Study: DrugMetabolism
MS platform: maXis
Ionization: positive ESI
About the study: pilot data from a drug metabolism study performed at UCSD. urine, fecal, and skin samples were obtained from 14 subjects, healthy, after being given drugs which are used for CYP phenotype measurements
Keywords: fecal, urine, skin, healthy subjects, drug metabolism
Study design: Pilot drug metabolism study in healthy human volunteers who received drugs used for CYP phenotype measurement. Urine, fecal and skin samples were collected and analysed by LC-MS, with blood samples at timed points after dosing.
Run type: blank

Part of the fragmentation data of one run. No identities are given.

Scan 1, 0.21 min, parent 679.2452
365.1343: 100
337.1057: 68
338.1066: 22
366.1364: 21
412.3508: 12
622.0824: 10
365.2434: 9
536.9274: 9
567.2477: 9
601.4649: 9
505.3239: 9
149.0568: 8
294.8791: 8
541.9877: 8

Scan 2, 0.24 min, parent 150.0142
105.0292: 100
110.0093: 57
150.0105: 54

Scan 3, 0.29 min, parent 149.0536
149.0553: 100
105.0295: 16
132.0032: 5
128.0113: 3

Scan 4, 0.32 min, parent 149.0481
105.0297: 100
87.0380: 27
121.0393: 27
135.0495: 23

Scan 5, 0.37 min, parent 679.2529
365.1360: 100
337.1044: 56
366.1376: 41
460.9380: 12
467.2710: 9
557.4589: 9
347.9962: 8
471.4723: 8
516.8726: 8
232.9217: 8
415.9711: 8
475.9453: 8
484.9049: 8
638.8786: 7

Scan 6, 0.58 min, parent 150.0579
150.0589: 100
105.0259: 79
90.8996: 34
95.0733: 34
77.0379: 33
132.0016: 28
130.9580: 25
128.0164: 20

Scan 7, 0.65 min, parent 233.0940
209.0569: 100
217.1512: 31
105.0309: 26
126.9643: 25
176.9765: 25
217.1242: 25
210.9465: 21
216.9307: 21
150.9208: 20
209.0224: 20

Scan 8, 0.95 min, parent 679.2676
365.1345: 100
337.1025: 70
366.1416: 33
338.1103: 22
367.1381: 8
357.0849: 7
197.0094: 6
565.5156: 6
234.0727: 6
304.9864: 6
391.0860: 6
586.9462: 6
613.8543: 6
420.8254: 5

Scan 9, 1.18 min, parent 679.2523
365.1377: 100
337.0998: 48
366.1359: 15
365.1785: 14
339.1082: 12
337.0064: 11
338.1160: 10
622.0284: 9
400.0908: 8
600.8134: 8
522.8501: 8
318.8357: 7
367.1364: 6
366.1778: 6

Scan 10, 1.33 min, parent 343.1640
163.0723: 100
105.0287: 21
341.2695: 19
241.1234: 11
278.0415: 9
200.9819: 9
229.9516: 8
268.9529: 8
123.1134: 7
164.0807: 7
267.0526: 7
283.0295: 7
246.9861: 7
164.9628: 6

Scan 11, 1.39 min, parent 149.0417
105.0291: 100
146.9742: 16

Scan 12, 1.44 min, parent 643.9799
602.0306: 100
622.0319: 47
491.0521: 43
398.0392: 38
149.0563: 37
201.0056: 36
325.1961: 31
536.5088: 31
463.8918: 28
414.4540: 26
584.4991: 25
595.9827: 25
332.8644: 24
362.8679: 22

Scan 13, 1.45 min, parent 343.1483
163.0739: 100
164.0727: 18
236.1728: 11
106.0280: 8
202.9536: 8
266.9053: 8
161.8884: 7
237.1102: 6
184.9489: 6
270.9689: 6
265.0240: 5
341.1653: 5

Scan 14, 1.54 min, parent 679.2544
365.1367: 100
337.1001: 65
366.1362: 30
338.1242: 17
358.9193: 11
367.1388: 11
423.1931: 7
450.7980: 7
454.4353: 6
359.0361: 6
530.9362: 6
490.0945: 5
546.8267: 5
574.7421: 5

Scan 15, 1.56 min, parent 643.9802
149.0578: 100
460.0446: 95
367.0535: 87
468.9857: 82
448.8652: 77
525.7067: 74
426.2137: 72
538.2136: 56
525.4446: 54
315.1157: 51
481.0458: 49

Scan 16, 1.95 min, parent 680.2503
365.1356: 100
337.1043: 46
338.1169: 12
366.1325: 11
367.1350: 6
604.6497: 5
372.9741: 5
438.9793: 5
654.9677: 4
640.1729: 4
549.8841: 4
552.9884: 4
587.1270: 4
330.9852: 3

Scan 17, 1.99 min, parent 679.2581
365.1349: 100
337.1013: 54
366.1410: 31
338.1126: 14
520.4099: 8
488.9051: 8
476.3260: 7
588.0966: 6
319.0329: 6
338.0607: 6
604.0031: 6
576.8981: 6
599.4862: 5
622.0217: 5

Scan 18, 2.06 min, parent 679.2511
365.1382: 100
337.1087: 32
366.1445: 26
338.1075: 14
535.7585: 6
488.9261: 6
312.0874: 6
339.0641: 5
487.1289: 5
577.8792: 4
520.8328: 4
585.1042: 4
464.8723: 4
494.9846: 4

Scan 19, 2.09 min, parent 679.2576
365.1375: 100
337.1047: 50
366.1357: 27
622.0200: 7
614.0349: 6
579.6531: 6
541.8417: 6
292.9641: 6
496.4582: 6
438.5090: 5
521.6299: 5
338.1073: 5
430.4803: 5
365.1990: 5

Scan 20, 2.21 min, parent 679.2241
365.1351: 100
337.1040: 52
366.1369: 16
338.1139: 13
471.0333: 8
347.0950: 8
526.8491: 8
367.1330: 5
517.5488: 5
572.7315: 5
515.5112: 5
532.9641: 4
602.9994: 4
329.2076: 4

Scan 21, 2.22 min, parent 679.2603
365.1386: 100
337.1049: 65
366.1394: 32
550.9348: 9
626.6391: 8
576.1873: 7
365.0792: 7
306.8771: 6
203.0631: 6
520.4291: 6
401.9741: 6
500.4839: 6
617.1671: 5
604.8780: 5

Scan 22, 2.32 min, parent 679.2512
365.1360: 100
337.1082: 52
366.1316: 11
241.9817: 9
589.8246: 8
338.0981: 7
557.3128: 7
637.7433: 6
126.0521: 6
367.1357: 6
544.2815: 5
397.1009: 4
607.0562: 4
326.9799: 4

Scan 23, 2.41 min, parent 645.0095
337.1025: 100
552.0670: 55
645.0135: 47
492.2910: 42
588.7891: 38
437.9550: 37
494.6747: 37
302.8253: 36
315.1169: 36
526.9777: 36
609.2939: 36
319.0583: 34
426.8309: 33
539.4439: 33

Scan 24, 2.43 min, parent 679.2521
365.1375: 100
337.1076: 38
366.1375: 16
498.1797: 8
367.1536: 8
338.1114: 7
339.1002: 7
340.8932: 7
339.0388: 6
478.8723: 6
500.9219: 5
451.8545: 5
513.0867: 5
652.9666: 5

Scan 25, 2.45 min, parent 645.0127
337.0944: 100
335.0948: 60
645.0201: 51
554.9778: 34
372.9884: 31
334.1033: 30
513.8600: 30
475.0227: 28
441.0114: 27
589.6184: 27
609.2748: 27
365.1286: 25
539.4495: 25
230.1099: 24

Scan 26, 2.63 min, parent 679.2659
365.1378: 100
337.1027: 65
366.1355: 55
338.1120: 19
622.0192: 6
364.8229: 6
440.9982: 5
530.9509: 5
476.1147: 5
587.2403: 5
551.0666: 5
230.9433: 5
593.4733: 5
602.9226: 5

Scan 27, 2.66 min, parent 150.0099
105.0280: 100
132.0023: 49
125.9686: 35
106.0343: 30
132.0968: 18

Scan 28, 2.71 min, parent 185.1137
185.1131: 100
163.1144: 10
164.0593: 10
138.9828: 8
146.9598: 8
148.0291: 7
127.0924: 6
127.0633: 6
145.0976: 5
163.0048: 5
108.9540: 5

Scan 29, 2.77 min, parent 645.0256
337.1076: 100
645.0197: 99
539.9822: 70
463.8554: 46
476.9307: 46
379.6602: 39
405.0388: 39
506.0457: 39
438.9828: 37
589.8673: 37
442.9840: 36
325.9468: 34
349.0084: 34
468.0003: 34

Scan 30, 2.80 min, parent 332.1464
149.0579: 100
168.9745: 9
209.0471: 8
318.9992: 8
233.0448: 8
258.9244: 8
150.0655: 7
215.0247: 6
270.9895: 5
277.1067: 5
210.9697: 5

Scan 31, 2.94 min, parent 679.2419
365.1382: 100
337.1026: 48
366.1367: 18
282.9229: 7
622.0227: 7
299.0553: 6
338.1100: 6
576.9852: 6
453.9088: 5
450.9393: 5
632.0933: 5
630.9973: 5
402.0168: 5
499.9190: 5

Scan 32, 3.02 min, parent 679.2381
365.1368: 100
337.1056: 36
366.1425: 27
338.1096: 7
608.5021: 5
623.0497: 5
646.2098: 4
389.0402: 4
497.9505: 4
95.0840: 4
348.9906: 4
365.8077: 3
367.1445: 3
571.2297: 3

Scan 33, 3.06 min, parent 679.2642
365.1368: 100
337.1053: 63
366.1369: 30
338.1039: 14
568.9019: 8
646.9530: 6
476.0719: 6
283.0273: 6
387.9933: 5
356.9939: 4
573.1304: 4
619.7550: 4
622.0458: 4
365.1890: 4

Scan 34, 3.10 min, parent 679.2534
365.1364: 100
337.1046: 69
366.1221: 21
338.1075: 17
367.1426: 7
614.6069: 7
366.1897: 5
493.1218: 5
599.2021: 5
289.1172: 5
325.1717: 5
414.2729: 5
446.8553: 5
572.3948: 5

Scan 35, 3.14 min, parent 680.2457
365.1346: 100
337.1029: 53
366.1394: 24
338.1108: 12
642.0162: 5
467.2871: 5
410.9719: 5
382.9164: 4
263.9920: 4
367.1406: 4
335.0812: 4
390.8988: 4
515.4340: 4
582.2233: 4

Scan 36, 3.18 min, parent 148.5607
105.0305: 100
107.0451: 25
106.0312: 16

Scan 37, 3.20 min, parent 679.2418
365.1356: 100
337.1049: 72
366.1412: 33
338.1240: 18
418.2028: 7
577.0458: 6
107.0828: 6
575.3874: 6
160.0935: 6
499.8921: 6
571.7413: 6
309.1656: 5
546.9163: 5
397.0326: 5

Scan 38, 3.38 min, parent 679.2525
365.1359: 100
337.1089: 49
366.1393: 21
338.1086: 17
535.9960: 5
356.4417: 5
367.1482: 4
218.0965: 4
617.9806: 4
459.1262: 4
492.0449: 4
521.0344: 4
579.8338: 4
602.9449: 4

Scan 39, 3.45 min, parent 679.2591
365.1359: 100
337.1041: 88
338.1139: 21
366.1414: 20
366.1712: 13
577.9941: 7
481.8560: 7
367.1420: 5
610.6897: 5
250.9907: 5
205.0523: 5
335.1968: 5
437.2104: 5
438.8047: 5

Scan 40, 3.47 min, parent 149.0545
149.0570: 100
105.0310: 28
77.0337: 4
119.0322: 3

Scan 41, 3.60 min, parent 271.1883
271.1878: 100
255.1642: 8
238.0907: 7
229.2200: 7
132.0858: 6
265.1002: 5

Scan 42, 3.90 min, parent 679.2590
365.1366: 100
337.1077: 70
366.1429: 42
545.0339: 8
278.1059: 8
600.0214: 8
338.1048: 7
344.3753: 6
369.2238: 6
355.9777: 6
338.0765: 6
310.1811: 5
415.2826: 5
447.0177: 5

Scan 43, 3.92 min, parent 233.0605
105.0320: 100
200.0607: 71
197.0203: 69
209.0667: 64
209.9601: 52
230.0764: 50

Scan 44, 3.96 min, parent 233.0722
233.0760: 100
209.0616: 14
218.0671: 10
211.0596: 8
163.0534: 7
186.0677: 7
191.9444: 6

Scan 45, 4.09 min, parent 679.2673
365.1357: 100
337.1055: 44
366.1397: 19
508.4513: 6
648.1021: 6
339.1077: 6
392.1115: 6
584.9358: 6
636.0419: 6
659.0582: 6
284.1047: 6
449.4617: 6
338.1178: 6
367.1834: 6

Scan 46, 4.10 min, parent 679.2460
365.1361: 100
337.1031: 69
366.1339: 22
338.1053: 9
407.0134: 7
339.1168: 6
529.2159: 6
602.8923: 6
393.0307: 6
619.1131: 5
267.0560: 5
648.0107: 5
584.3719: 5
618.4506: 5

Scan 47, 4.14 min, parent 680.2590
365.1396: 100
337.1036: 46
366.1498: 14
598.7311: 7
367.1457: 6
576.1059: 5
366.0971: 5
362.9172: 4
553.1156: 4
260.9789: 4
633.1133: 4
109.0235: 3
582.8899: 3
614.0191: 3

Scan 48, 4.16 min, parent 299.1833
299.1843: 100
276.8957: 9
111.1122: 8
283.1767: 6
284.2981: 6
127.9499: 6
145.0982: 5
253.1755: 5

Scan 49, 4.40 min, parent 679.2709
365.1356: 100
337.1049: 90
366.1416: 27
301.1170: 7
334.0878: 7
367.1325: 7
543.8441: 6
262.9440: 6
338.1234: 6
397.0555: 6
197.0134: 5
562.4482: 5
505.1099: 5
625.4644: 5

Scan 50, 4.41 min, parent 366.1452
322.3098: 100
341.9677: 83
163.0578: 81
243.0390: 71
345.9889: 71
266.9630: 67
316.1452: 52
332.9033: 52
364.2568: 52
115.0702: 43
238.0635: 43
326.0527: 43
335.3218: 43
327.1622: 40

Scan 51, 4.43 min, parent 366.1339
366.1382: 100
300.0638: 7
332.0386: 6
178.9967: 6
113.1277: 5
243.0642: 5
353.0243: 5
94.0698: 5
151.1006: 5
339.2165: 5
326.8254: 5
330.9177: 5
341.1016: 5
325.0771: 4

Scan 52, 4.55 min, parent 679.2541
365.1385: 100
337.1029: 48
366.1437: 17
338.1084: 12
367.1278: 8
657.6028: 7
174.0018: 6
553.5145: 6
649.8983: 6
622.0297: 6
351.3263: 5
478.1867: 5
502.0700: 5
542.0751: 5

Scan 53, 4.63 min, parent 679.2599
365.1370: 100
337.1041: 70
366.1393: 46
338.1052: 26
459.0883: 8
143.0039: 8
163.0765: 7
486.9799: 7
217.0316: 6
354.2724: 6
388.9756: 6
604.0787: 6
305.6681: 6
614.8384: 6

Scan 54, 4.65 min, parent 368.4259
368.4259: 100
366.1403: 84
270.0979: 7
238.0995: 7
141.0768: 7
341.0785: 7
311.1837: 6
326.2848: 6
366.4075: 5
165.9958: 5
159.1143: 5
355.9337: 5
327.9601: 4
250.0812: 4

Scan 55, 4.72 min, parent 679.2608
365.1382: 100
337.1043: 35
338.1086: 18
366.1472: 16
473.2404: 10
485.0211: 6
398.8962: 5
365.1838: 5
146.0891: 5
471.0177: 5
369.1117: 5
551.5356: 5
432.0861: 4
616.7798: 4

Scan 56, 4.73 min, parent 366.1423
366.1416: 100
225.0667: 6
243.1085: 4
361.2410: 4
305.1284: 4
351.9079: 4
125.0153: 3
157.0147: 3
261.0564: 3
282.0298: 3

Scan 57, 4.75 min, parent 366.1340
335.1757: 100
324.3264: 98
243.0995: 95
325.3569: 82
209.0339: 72
125.0175: 70
298.8780: 68
328.9691: 57
212.0795: 50
212.8456: 50
337.6573: 43
240.1105: 40

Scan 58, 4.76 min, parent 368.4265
368.4258: 100
366.1438: 57
324.3239: 12
205.1952: 11
335.1892: 10
355.0705: 8
341.2494: 7
311.1815: 7
151.0035: 6
329.0268: 6
237.1755: 6
323.9491: 5
310.8588: 5
325.3391: 5

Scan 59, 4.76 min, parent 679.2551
365.1374: 100
337.1068: 47
338.1075: 12
367.1391: 11
89.0594: 10
365.0624: 8
247.2072: 6
338.0634: 6
351.0776: 6
160.9867: 6
310.9902: 6
366.1376: 6
556.9165: 5
301.0953: 5

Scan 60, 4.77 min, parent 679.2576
365.1387: 100
337.1060: 81
366.1460: 13
338.1053: 12
636.9317: 6
177.1032: 6
261.0544: 5
309.2755: 5
482.0884: 4
643.1674: 4
601.9326: 4
364.2422: 4
510.2140: 4
600.8591: 4

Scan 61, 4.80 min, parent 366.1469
243.0984: 100
237.1393: 60
240.1578: 56
135.0815: 50
364.1973: 50
331.2321: 44
115.0472: 37
176.0665: 37
124.1140: 35

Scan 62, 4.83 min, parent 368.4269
368.4286: 100
366.1413: 27
324.3219: 8
349.0146: 7
349.2044: 7
365.1313: 6
135.0591: 5
283.0230: 5
326.1776: 5
349.9978: 5
234.9171: 5
366.2751: 5
258.8555: 4
166.9145: 4

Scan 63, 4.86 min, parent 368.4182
366.1428: 100
188.0554: 12
333.0738: 11
272.9605: 10
217.1635: 9
344.1926: 8
247.9278: 8
333.1634: 8
324.3216: 7
98.9813: 7

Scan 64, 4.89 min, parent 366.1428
366.1380: 100
243.0955: 9
139.1370: 7
345.8686: 6
189.1255: 5
223.0934: 5
344.1743: 5
206.8785: 4
244.0997: 4
285.0354: 4
363.4096: 4

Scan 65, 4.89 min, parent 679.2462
365.1388: 100
337.1040: 55
338.1067: 18
366.1358: 17
261.0996: 6
439.3663: 6
456.7784: 6
243.0946: 5
544.9879: 4
555.0851: 4
480.1283: 4
639.0568: 4
363.2991: 4
313.2850: 4

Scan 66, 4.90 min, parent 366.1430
366.1389: 100
243.0994: 20
82.0242: 9
131.0000: 9
311.9140: 8
307.9467: 7
163.0902: 6
324.3225: 6
199.0854: 5
244.0991: 5
291.8874: 4

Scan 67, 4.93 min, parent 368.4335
366.1418: 100
76.9992: 32
324.3324: 27
323.1483: 25
322.3074: 20

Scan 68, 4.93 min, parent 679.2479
365.1344: 100
337.1077: 49
366.1358: 28
338.1070: 9
235.1830: 6
677.5013: 6
338.9940: 5
339.1117: 5
367.1579: 5
366.1780: 4
677.4282: 4
415.2489: 4
533.0865: 4
616.0163: 4

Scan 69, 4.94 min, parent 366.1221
324.3242: 100
334.3213: 73
116.9650: 62
218.8742: 62
283.0174: 57
293.9974: 54
243.1110: 51
305.9366: 49
364.3187: 46

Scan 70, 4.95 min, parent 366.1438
366.1398: 100
194.9423: 4
233.0002: 4
363.1219: 4
245.1121: 4
243.1054: 4
267.1325: 4
364.2766: 4
218.8209: 3
240.9555: 3
322.8491: 3
302.8408: 3
363.2339: 3
243.0885: 3

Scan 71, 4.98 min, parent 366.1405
366.1427: 100
322.3122: 7
105.0318: 7
244.1022: 7
331.0373: 7
324.3237: 7
264.9950: 6
364.0445: 5

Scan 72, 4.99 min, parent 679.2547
365.1336: 100
366.1411: 43
337.1028: 26
338.0980: 7
339.1085: 6
496.5248: 6
601.3253: 5
591.5585: 4
308.2394: 4
231.0649: 4
241.0479: 4
677.4028: 4
169.0434: 4
393.0378: 4

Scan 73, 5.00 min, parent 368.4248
368.4265: 100
366.1402: 47
366.1035: 6
346.8907: 6
83.0792: 5
345.0622: 5
105.0296: 5
97.0530: 5
101.0646: 5
352.1050: 5
111.1136: 4
311.2548: 4
366.4398: 4
300.9973: 4

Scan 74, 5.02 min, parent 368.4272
368.4253: 100
366.1414: 32
366.1109: 6
358.9450: 3
307.2693: 3
274.0008: 3
147.1136: 3
251.1208: 3
324.3262: 3
328.9655: 3
339.1702: 3
304.0280: 2
303.1890: 2
353.1914: 2

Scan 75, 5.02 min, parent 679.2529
365.1362: 100
337.1015: 22
338.1121: 21
366.1398: 19
265.1618: 4
187.9924: 3
572.4064: 3
208.0143: 3
567.4076: 3
302.1326: 3
247.0473: 3
367.1347: 3
677.4313: 3
87.0369: 3

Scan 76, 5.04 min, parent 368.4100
366.1388: 100
247.2506: 8
198.8583: 7
262.8538: 7
298.1043: 6
365.1351: 6
128.9458: 6
324.3033: 6
330.1732: 6
365.2182: 6
365.8892: 5
325.3391: 5
276.1581: 5
257.2269: 4

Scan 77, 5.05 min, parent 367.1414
365.1362: 100
367.1459: 8
333.9829: 3
180.9902: 2
243.0769: 2
351.1021: 2
249.0359: 2
196.1677: 1
272.8712: 1
295.1706: 1

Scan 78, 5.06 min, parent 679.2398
365.1360: 100
337.1042: 36
366.1376: 20
677.4478: 7
338.1131: 7
581.4299: 6
345.8553: 5
677.3925: 5
285.9108: 4
409.4995: 4
677.3538: 4
369.3453: 4
411.3234: 4
544.9648: 4

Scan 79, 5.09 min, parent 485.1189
485.1125: 100
424.9855: 7
176.0361: 6
412.1824: 6
225.0475: 6
446.7990: 4
483.0313: 4
366.1391: 4
464.3504: 4
439.7811: 4
75.0479: 3
427.1906: 3
483.3255: 3

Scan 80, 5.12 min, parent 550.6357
550.6277: 100
535.3618: 7
548.4290: 6
547.1885: 5
548.5901: 5
409.1831: 5
467.3478: 5
482.0079: 5
484.7506: 5
516.4838: 5
219.1115: 4
396.3195: 4
422.7389: 4
548.2955: 4

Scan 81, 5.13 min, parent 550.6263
550.6294: 100
337.1093: 11
548.0571: 9
123.0781: 8
309.9383: 8
360.2435: 6
377.2312: 6
222.1501: 6
447.2058: 5
223.0706: 5
236.9915: 5
390.7664: 5
305.2246: 5
484.0360: 5

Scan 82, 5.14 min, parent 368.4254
368.4256: 100
366.1393: 38
366.1043: 7
324.3218: 6
355.0639: 5
348.2937: 5
366.4171: 5
254.9317: 4
339.2082: 4
135.0770: 4
321.8923: 3
247.2415: 3
344.9792: 2

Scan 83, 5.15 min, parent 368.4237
368.4257: 100
366.1432: 30
359.2540: 5
189.0961: 4
265.2073: 3
324.3199: 3
270.8860: 3
366.4055: 2
362.7035: 2

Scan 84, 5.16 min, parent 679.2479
365.1372: 100
337.1067: 66
366.1374: 15
338.1146: 8
677.4584: 6
365.0955: 6
193.0874: 5
560.1130: 4
257.1126: 4
367.1458: 4
219.0017: 3
339.7777: 3
676.1277: 3
367.1921: 3

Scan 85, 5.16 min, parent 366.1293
243.0955: 100
85.0983: 63
313.0107: 43
307.1256: 37
163.0732: 33
328.8726: 31

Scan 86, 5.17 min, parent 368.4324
368.4297: 100
366.1442: 41
220.9841: 5
326.2058: 5
356.2087: 5
223.0570: 4
307.1944: 4
123.0404: 4
326.2749: 4
366.2433: 3
193.1469: 3
325.3224: 3
324.3314: 3
267.1619: 3

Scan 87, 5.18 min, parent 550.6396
529.0189: 100
298.3389: 78
305.1505: 78
193.0157: 73
312.8733: 73
422.0624: 73
407.0211: 70
443.2611: 68
296.3346: 65
221.0746: 59
225.1204: 57
337.1022: 57
548.4839: 57
547.5063: 54

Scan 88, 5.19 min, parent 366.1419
366.1392: 100
243.1010: 18
364.1848: 9
188.1063: 8
209.9790: 8
307.1255: 7
327.2309: 7

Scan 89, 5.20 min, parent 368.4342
366.1397: 100
345.1543: 12
178.8964: 10
243.0948: 9
247.9914: 7
183.9928: 7
236.0051: 7

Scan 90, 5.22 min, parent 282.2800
282.2813: 100
247.2516: 13
97.0964: 12
261.8927: 12
263.1673: 12
265.2673: 11
83.0846: 9
114.0963: 9
182.2123: 9
198.1842: 8
86.0556: 8
209.0640: 8
195.0968: 8
139.1490: 7

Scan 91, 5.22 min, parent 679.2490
365.1351: 100
337.1066: 55
366.1302: 26
379.8666: 6
367.1418: 5
498.2787: 5
491.2103: 5
339.1014: 4
618.9526: 4
331.0332: 4
366.1732: 4
566.0134: 4
239.2357: 3
661.0693: 3
